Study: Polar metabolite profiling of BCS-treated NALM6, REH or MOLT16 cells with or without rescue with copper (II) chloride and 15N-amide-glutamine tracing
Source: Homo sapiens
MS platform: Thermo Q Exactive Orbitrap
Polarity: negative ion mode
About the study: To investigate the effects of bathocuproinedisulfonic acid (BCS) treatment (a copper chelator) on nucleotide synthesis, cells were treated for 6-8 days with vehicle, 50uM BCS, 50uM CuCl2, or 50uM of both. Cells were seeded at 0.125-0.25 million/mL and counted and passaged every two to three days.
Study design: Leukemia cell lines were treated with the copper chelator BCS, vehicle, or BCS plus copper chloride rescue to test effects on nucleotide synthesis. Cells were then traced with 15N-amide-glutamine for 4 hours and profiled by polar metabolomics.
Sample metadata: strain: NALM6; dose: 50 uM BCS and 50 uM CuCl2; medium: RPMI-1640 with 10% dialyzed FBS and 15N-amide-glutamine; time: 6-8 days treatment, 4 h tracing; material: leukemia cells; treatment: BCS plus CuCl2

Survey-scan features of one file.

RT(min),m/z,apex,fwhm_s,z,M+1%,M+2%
6.51,233.031,3.5e6,13,-,-,-
6.52,394.965,6.3e8,6,1,17,8
6.52,259.985,3.7e7,2,-,-,-
6.52,230.991,5.3e6,9,-,-,-
6.52,426.938,5.0e6,6,-,-,-
6.58,257.982,5.6e8,7,1,14,8
6.58,229.987,4.6e7,9,-,-,-
6.58,273.977,1.1e7,7,1,15,8
6.58,275.980,1.1e7,7,-,-,-
6.58,303.975,9.2e6,6,-,-,-
6.58,228.013,8.9e6,9,1,14,-
6.58,364.991,8.6e6,6,1,16,10
6.58,276.988,5.4e6,2,-,-,-
6.58,231.990,5.1e6,6,1,11,-
6.58,232.974,5.1e6,4,-,-,-
6.58,261.981,4.8e6,6,-,-,-
6.58,335.017,4.7e6,15,1,18,-
6.58,231.983,4.0e6,9,1,17,108
6.58,274.001,3.5e6,6,-,-,-
6.58,227.006,3.3e6,10,-,-,-
6.58,394.944,3.3e6,6,-,-,-
6.60,152.990,3.8e7,4,-,-,-
6.60,196.980,1.0e7,4,-,-,-
6.60,173.010,3.9e6,6,-,-,-
6.60,109.042,3.3e6,6,-,-,-
6.63,99.009,3.5e6,6,-,-,-
6.63,89.025,3.4e6,6,-,-,-
6.70,394.965,7.2e8,3,1,17,9
6.70,306.986,8.8e7,3,-,-,-
6.70,362.994,2.2e7,6,1,14,-
6.70,275.014,1.6e7,3,1,13,4
6.70,308.981,7.3e6,3,-,-,-
6.70,276.988,6.6e6,4,1,7,2
6.70,260.992,4.7e6,3,-,-,-
6.72,259.979,1.2e7,5,-,-,-
6.73,350.976,1.4e7,4,1,14,8
6.80,394.965,5.2e8,6,1,17,8
6.80,306.986,6.8e7,6,1,12,9
6.80,275.014,1.5e7,6,-,-,-
6.80,350.976,7.3e6,7,-,-,-
6.80,276.988,5.7e6,6,-,-,-
6.80,260.993,3.3e6,6,1,12,-
6.85,257.982,1.9e8,6,1,13,12
6.85,229.987,1.5e7,6,1,15,10
6.85,364.991,6.7e6,6,1,16,-
6.85,228.013,6.6e6,6,-,-,-
6.85,273.977,3.3e6,6,-,-,-
6.95,394.965,3.6e8,6,-,-,-
6.95,306.986,4.8e7,8,1,12,9
6.95,276.988,3.7e6,5,-,-,-
6.98,138.987,7.2e6,9,1,5,-
6.98,129.021,5.2e6,12,-,-,-
7.00,275.014,2.2e7,11,-,-,-
7.00,191.021,3.8e6,12,-,-,-
7.05,362.994,2.8e7,11,1,16,-
7.10,173.010,6.1e6,12,-,-,-
7.22,364.991,8.1e7,6,1,16,9
7.22,153.998,2.7e7,13,1,6,4
7.22,382.965,3.4e6,4,1,15,9
7.22,363.038,3.2e6,4,1,11,-
7.27,75.009,8.8e6,5,-,-,-
7.27,114.058,5.9e6,13,-,-,-
7.37,274.001,7.2e6,10,1,14,-
7.37,173.010,1.4e7,13,-,-,-
7.37,75.009,9.5e6,6,-,-,-
7.37,101.025,4.8e6,6,-,-,-
7.37,128.037,3.4e6,13,1,6,-
7.42,391.033,2.3e7,11,1,12,3
7.42,383.047,1.4e7,12,1,14,-
7.42,390.037,5.5e6,10,-,-,-
7.42,335.017,4.2e6,36,-,-,-
7.47,394.965,1.7e8,2,-,-,-
7.47,257.982,6.4e7,4,1,13,13
7.47,306.986,2.5e7,4,1,11,9
7.47,229.987,5.1e6,4,-,-,-
7.47,586.993,3.3e6,15,1,24,-
7.49,333.019,3.2e6,13,1,16,-
7.52,257.982,4.0e7,4,1,13,12
7.54,261.062,3.2e7,24,1,11,2
7.54,190.095,3.4e6,12,-,-,-
7.56,305.033,8.7e6,9,1,9,3
7.57,171.031,6.7e6,27,1,8,-
7.57,101.025,3.4e6,56,1,4,-
7.59,229.987,3.6e6,3,-,-,-
7.62,105.020,4.5e7,9,1,3,1
7.62,219.033,1.5e7,10,1,6,2
7.62,218.036,3.7e6,10,-,-,-
7.67,257.982,3.8e7,3,1,13,12
7.77,257.982,7.1e7,3,1,13,12
7.77,306.986,2.2e7,3,1,13,9
7.77,138.987,9.9e6,6,-,-,-
7.77,229.987,5.5e6,3,1,13,12
7.84,206.031,3.8e6,38,1,7,-
7.91,147.031,5.9e6,50,-,-,-
7.99,130.016,2.8e7,28,1,5,1
7.99,190.037,2.8e7,31,1,7,2
8.01,88.004,5.3e6,13,-,-,-
8.08,363.038,9.0e6,12,1,11,3
8.16,94.981,5.7e6,48,-,-,-
8.16,173.010,4.5e6,41,1,7,-
8.18,335.043,6.6e7,14,1,11,2
8.18,334.047,1.7e7,14,-,-,-
8.21,103.004,4.4e7,9,-,-,-
8.21,201.053,2.5e7,10,1,8,-
8.23,337.059,1.5e7,12,1,11,2
8.25,336.062,3.6e6,12,-,-,-
8.28,103.004,1.6e8,4,1,3,1
8.28,75.009,8.3e6,6,-,-,-
8.28,263.058,6.5e6,3,1,7,-
8.28,89.025,6.2e6,6,-,-,-
8.28,260.992,4.4e6,3,-,-,-
8.28,109.042,3.9e6,6,-,-,-
8.30,307.048,5.5e7,13,1,10,2
8.30,306.052,1.4e7,13,-,-,-
8.30,309.064,1.3e7,11,1,10,2
8.30,308.067,3.3e6,11,-,-,-
8.33,135.031,3.6e8,10,1,4,1
8.33,163.026,2.2e8,16,1,6,-
8.33,165.042,8.0e7,12,1,6,1
8.33,327.057,7.1e6,13,1,12,3
8.35,279.053,5.9e7,9,1,9,2
8.35,278.057,1.5e7,9,-,-,-
8.35,320.998,4.8e6,12,1,10,10
8.45,309.047,9.2e6,7,1,11,3
8.45,281.052,3.7e6,4,1,13,-
8.50,190.037,1.6e7,15,1,9,-
8.50,145.009,5.9e6,6,-,-,-
8.52,317.032,4.6e6,8,1,12,9
8.52,115.005,2.8e7,7,-,-,-
8.52,129.021,1.8e7,7,-,-,-
8.52,289.038,6.2e6,8,1,11,-
8.52,71.014,4.9e6,7,-,-,-
8.52,99.009,3.4e6,7,-,-,-
8.55,299.022,4.4e6,7,1,15,1
8.57,291.036,2.9e7,13,-,-,-
8.57,363.038,9.3e6,15,1,13,-
8.57,345.027,7.0e6,10,1,13,3
8.57,145.016,1.3e9,13,1,6,1
8.57,337.042,1.3e7,13,-,-,-
8.57,180.992,1.3e7,13,-,-,-
8.57,87.009,8.8e6,16,-,-,-
8.62,191.021,3.6e7,16,1,6,-
8.62,129.021,2.4e7,13,1,6,-
8.62,391.033,1.5e7,9,1,11,4
8.62,96.970,5.5e6,13,-,-,-
8.62,144.969,5.2e6,9,-,-,-
8.62,383.047,5.1e6,9,1,17,3
8.62,182.989,4.6e6,13,-,-,-
8.62,390.037,4.4e6,7,-,-,-
8.62,71.014,4.4e6,9,-,-,-
8.62,292.040,3.7e6,12,-,-,-
8.62,143.000,3.2e6,22,-,-,-
8.65,147.020,1.3e7,6,-,-,-
8.69,226.997,4.5e6,39,-,-,-
8.77,365.054,6.4e6,22,1,13,2
8.77,201.053,5.7e6,13,1,8,-
8.77,161.011,4.6e6,20,1,7,-
8.77,231.063,3.6e6,12,1,11,-
8.77,337.059,3.3e6,18,1,12,-
8.82,130.052,3.4e6,13,1,7,-
8.84,171.008,6.5e6,13,1,4,-
8.84,318.096,4.4e6,13,-,-,-
8.86,165.042,1.7e8,12,1,6,1
8.86,339.074,4.0e7,10,1,11,2
8.86,338.078,1.0e7,9,-,-,-
8.86,311.062,3.7e6,12,1,15,5
8.96,265.057,7.5e6,13,1,9,2
9.08,94.981,6.6e6,26,-,-,-
9.08,119.036,6.0e6,7,-,-,-
9.10,662.103,3.5e6,9,1,28,27
9.11,101.025,9.2e6,17,-,-,-
9.13,375.038,1.4e7,7,1,12,3
9.13,374.042,4.8e6,10,-,-,-
9.16,367.052,3.9e7,12,1,13,3
9.16,146.060,2.2e7,15,-,-,-
9.16,119.037,7.5e6,7,1,4,8
9.16,192.024,3.6e6,13,-,-,-
9.18,175.020,3.1e7,4,-,-,-
9.18,124.009,2.4e7,12,1,3,-
9.18,87.009,1.4e7,4,-,-,-
9.21,300.039,8.1e6,10,1,15,6
9.21,71.014,4.7e6,7,-,-,-
9.23,175.032,1.2e8,6,-,-,-
9.23,175.018,2.9e7,15,-,-,-
9.23,174.963,1.7e7,19,-,-,-
9.23,351.073,3.5e6,4,-,-,-
9.25,174.018,8.1e6,25,-,-,-
9.25,178.033,4.5e6,22,-,-,-
9.28,175.026,4.4e9,23,1,7,-
9.28,115.005,9.0e7,23,-,-,-
9.28,87.009,2.3e7,12,-,-,-
9.28,113.026,6.2e6,23,-,-,-
9.28,86.001,3.6e6,17,-,-,-
9.30,351.057,1.3e8,20,-,-,-
9.32,353.062,4.1e6,20,-,-,-
9.33,175.039,7.6e6,13,-,-,-
9.33,116.009,4.0e6,22,-,-,-
9.38,175.088,1.8e7,13,-,-,-
9.38,352.060,1.7e7,21,-,-,-
9.38,175.036,1.2e7,17,-,-,-
9.38,175.041,5.3e6,12,-,-,-
9.38,99.009,3.5e6,26,-,-,-
9.40,127.005,9.3e6,25,-,-,-
9.40,261.073,5.9e6,11,1,20,1
9.40,360.046,4.9e6,26,-,-,-
9.42,373.039,1.2e7,23,-,-,-
9.47,359.043,3.5e7,26,-,-,-
9.47,358.047,8.6e6,26,-,-,-
9.47,331.072,6.3e6,69,-,-,-
9.50,135.032,4.1e6,33,-,-,-
9.52,146.047,1.8e7,4,-,-,-
9.54,129.021,1.5e7,31,-,-,-
9.56,277.057,5.4e6,29,-,-,-
9.57,175.089,4.4e6,6,-,-,-
9.59,534.124,7.5e6,9,1,16,4
9.59,128.037,2.5e7,6,-,-,-
9.59,375.038,6.9e6,35,1,15,-
9.62,385.063,7.2e6,54,1,17,-
9.62,175.018,5.0e6,7,-,-,-
9.62,138.021,3.9e6,7,-,-,-
9.64,146.047,1.9e8,12,1,5,1
9.67,214.050,3.7e6,13,-,-,-
9.69,182.060,1.1e7,16,1,6,-
9.69,96.970,8.5e6,15,-,-,-
9.69,244.060,6.4e6,15,-,-,-
9.76,135.032,3.3e6,15,-,-,-
9.84,132.032,1.7e7,13,1,5,-
9.84,94.981,7.0e6,41,-,-,-
9.91,503.056,3.5e7,13,1,20,8
9.91,153.998,2.9e7,16,1,6,-
9.91,304.061,2.1e7,13,1,10,5
9.91,75.009,1.1e7,6,-,-,-
9.93,435.079,7.3e6,15,-,-,-
9.93,506.059,4.6e6,13,-,-,-
9.96,171.008,5.1e6,12,1,4,-
10.08,164.058,1.1e7,19,1,6,-
10.15,87.009,3.3e7,6,1,4,-
10.18,85.030,7.4e6,6,-,-,-
10.20,607.073,7.0e6,13,-,-,-
10.20,606.075,5.6e6,13,-,-,-
10.20,608.070,4.6e6,13,1,23,6
10.24,277.944,7.9e6,16,-,-,-
10.27,117.021,5.1e6,20,-,-,-
10.30,383.047,2.8e7,17,1,14,-
10.30,165.042,2.1e7,22,1,5,-
10.30,99.009,1.5e7,22,-,-,-
10.30,85.030,1.1e7,7,-,-,-
10.32,191.021,2.2e8,20,1,7,1
10.32,147.031,1.9e8,20,1,6,1
10.32,129.021,1.5e8,20,1,6,1
10.32,209.031,7.7e7,19,1,7,-
10.32,111.010,2.5e7,22,-,-,-
10.32,101.025,1.1e7,16,1,5,-
10.32,83.014,5.3e6,13,1,5,-
10.32,71.014,3.6e6,7,-,-,-
10.34,419.069,3.9e7,16,1,15,-
10.34,427.054,3.0e7,20,1,14,-
10.34,408.047,1.0e7,21,-,-,-
10.35,87.009,6.1e7,7,1,4,-
10.35,401.058,4.5e7,17,1,14,4
10.35,409.044,4.2e7,20,1,14,4
10.35,391.033,1.8e7,21,1,13,-
10.35,426.058,8.0e6,20,-,-,-
10.35,390.037,4.7e6,21,-,-,-
10.35,135.032,3.3e6,23,-,-,-
10.42,75.009,1.6e7,6,-,-,-
10.51,425.039,1.6e7,13,1,13,-
10.51,406.032,3.7e6,14,-,-,-
10.52,207.016,4.5e7,15,1,7,2
10.52,163.026,4.3e7,15,1,6,-
10.52,75.009,2.5e7,6,1,2,-
10.52,407.028,1.5e7,13,1,13,-
10.52,105.020,1.2e7,22,-,-,-
10.52,424.042,4.0e6,15,-,-,-
10.54,87.009,2.2e7,9,-,-,-
10.57,415.037,7.1e6,11,1,12,-
10.58,423.023,1.3e7,11,-,-,-
10.59,245.972,3.7e6,13,1,7,2
10.76,94.981,6.9e6,75,-,-,-
10.79,179.057,1.1e7,13,1,7,1
10.79,395.027,3.4e6,13,1,13,5
10.81,133.016,5.4e7,13,1,4,1
10.81,115.005,5.0e6,13,1,5,-
10.91,173.010,4.4e6,19,1,7,-
10.98,393.013,5.4e6,10,1,14,3
11.06,137.035,3.3e6,7,1,5,-
11.11,423.023,1.4e8,21,1,14,3
11.11,207.016,8.3e7,18,1,7,1
11.11,422.027,3.5e7,22,-,-,-
11.11,566.046,5.5e6,13,1,17,5
11.11,415.037,4.7e6,16,1,15,4
11.13,135.031,3.4e8,18,1,5,-
11.16,263.476,5.1e6,15,2,24,-
11.16,527.959,5.0e6,17,1,29,-
11.18,394.965,3.8e7,3,1,17,1
11.18,505.989,1.4e7,15,1,14,102
11.18,257.982,5.4e6,3,1,12,17
11.18,264.473,6.2e6,15,2,19,-
11.18,529.953,6.0e6,16,1,24,15
11.18,105.020,3.4e6,4,-,-,-
11.35,105.020,4.6e6,12,1,3,-
11.53,145.016,4.6e6,33,-,-,-
11.55,422.039,3.4e6,24,-,-,-
11.58,335.007,5.0e6,11,1,11,3
11.60,119.000,1.1e7,18,1,3,1
11.63,136.035,3.8e6,13,-,-,-
11.75,425.039,1.1e7,10,1,13,-
11.80,88.988,5.6e6,7,-,-,-
11.80,129.021,3.4e6,10,-,-,-
11.83,165.042,7.3e7,15,1,6,1
11.83,209.031,4.1e7,15,1,7,2
11.83,427.054,1.2e7,10,1,13,4
11.90,88.988,5.1e7,6,-,-,-
11.92,307.012,8.1e6,10,1,9,2
11.95,88.988,6.1e7,12,1,2,1
11.95,220.940,5.6e6,12,1,3,3
12.13,205.000,8.8e6,14,1,7,1
12.15,88.988,2.2e7,8,-,-,-
12.25,483.959,8.4e6,14,1,11,-
12.30,154.016,3.6e6,29,1,7,-
12.35,191.021,1.9e7,21,1,7,2
12.40,207.016,4.0e6,17,1,8,2
12.73,124.000,1.1e7,18,1,7,5
12.73,152.990,9.4e6,18,1,5,5
12.73,122.993,4.3e6,14,-,-,-
12.75,197.988,2.8e8,18,1,7,5
12.75,153.998,7.6e7,18,1,7,4
12.75,106.997,5.3e6,18,1,9,7
12.78,213.983,3.9e6,17,1,8,-
13.11,116.985,2.6e7,24,1,3,1
13.25,361.042,3.7e6,17,1,14,-
13.34,94.981,5.7e6,5,-,-,-
13.39,189.005,7.7e6,15,1,7,1
13.41,94.981,5.8e6,12,-,-,-
13.49,347.026,4.3e6,15,1,13,3
13.49,198.005,3.8e6,49,1,8,1
13.72,94.981,5.6e6,12,-,-,-
13.72,127.005,3.9e6,18,1,6,-
13.97,320.063,2.6e7,12,1,13,2
13.97,302.052,1.2e7,12,1,12,2
14.00,94.981,5.8e6,18,-,-,-
14.07,289.021,5.0e6,15,1,11,2
14.10,94.981,5.6e6,9,-,-,-
14.46,94.981,5.5e6,15,-,-,-
14.61,173.106,4.0e6,24,-,-,-
14.73,94.981,5.5e6,9,-,-,-
14.96,94.981,5.3e6,9,-,-,-
15.09,94.981,5.2e6,6,-,-,-
15.29,94.981,5.4e6,9,-,-,-
15.37,94.981,5.2e6,6,-,-,-
15.50,94.981,4.9e6,5,-,-,-
15.65,94.981,5.3e6,11,-,-,-
15.88,410.961,1.2e7,20,-,-,-
16.06,94.981,5.3e6,26,-,-,-
16.25,94.981,5.1e6,9,-,-,-
16.45,94.981,5.1e6,6,-,-,-
16.53,94.981,5.1e6,9,-,-,-
16.76,94.981,5.1e6,12,-,-,-
16.89,94.981,5.1e6,9,-,-,-
17.02,94.981,4.9e6,5,-,-,-
17.10,94.981,4.9e6,12,-,-,-
17.33,94.981,5.1e6,9,-,-,-
17.66,94.981,5.0e6,6,-,-,-
17.95,94.981,4.8e6,26,-,-,-
18.23,94.981,4.7e6,9,-,-,-
18.79,94.981,5.1e6,24,-,-,-
19.06,162.961,1.4e8,35,-,-,-
19.06,228.932,1.4e8,32,1,3,2
19.06,400.868,9.7e7,25,1,5,-
19.06,334.897,9.0e7,28,-,-,-
19.06,294.904,8.5e7,28,-,-,-
19.06,665.780,6.3e6,21,-,-,-
19.06,314.900,4.2e6,22,-,-,-
19.06,202.954,4.1e6,29,-,-,-
19.06,140.980,3.6e6,26,-,-,-
19.08,268.925,3.7e7,29,-,-,-
19.08,367.882,2.9e7,23,-,-,-
19.08,685.776,5.0e6,23,1,10,-
19.08,269.959,3.2e6,30,1,5,-
19.08,440.861,3.7e7,25,1,5,3
19.08,347.886,3.2e7,23,-,-,-
19.08,612.797,2.1e7,24,1,8,4
19.08,824.726,1.4e7,25,-,-,-
19.08,546.826,1.2e7,25,-,-,-
19.08,559.815,5.7e6,22,-,-,-
19.08,579.811,4.1e6,22,-,-,-
19.10,295.907,3.2e6,26,-,-,-
19.11,738.758,4.6e6,22,1,16,-
19.11,771.743,3.8e6,25,1,14,-
19.13,506.833,2.2e7,25,1,6,3
19.13,632.793,5.4e6,22,1,10,-
19.13,94.981,4.4e6,7,-,-,-
19.13,145.985,3.8e6,36,-,-,-
19.13,335.900,3.3e6,27,-,-,-
19.16,188.940,5.9e7,35,-,-,-
19.16,122.969,5.4e7,39,-,-,-
19.16,166.959,2.0e7,36,-,-,-
19.16,100.986,1.8e7,38,-,-,-
19.16,718.761,8.3e6,25,1,11,-
19.16,930.690,7.0e6,23,-,-,-
19.16,144.977,3.2e6,35,-,-,-
19.40,94.981,5.2e6,42,-,-,-
19.69,244.906,3.8e6,15,1,3,7
19.72,204.914,5.6e6,20,-,-,-
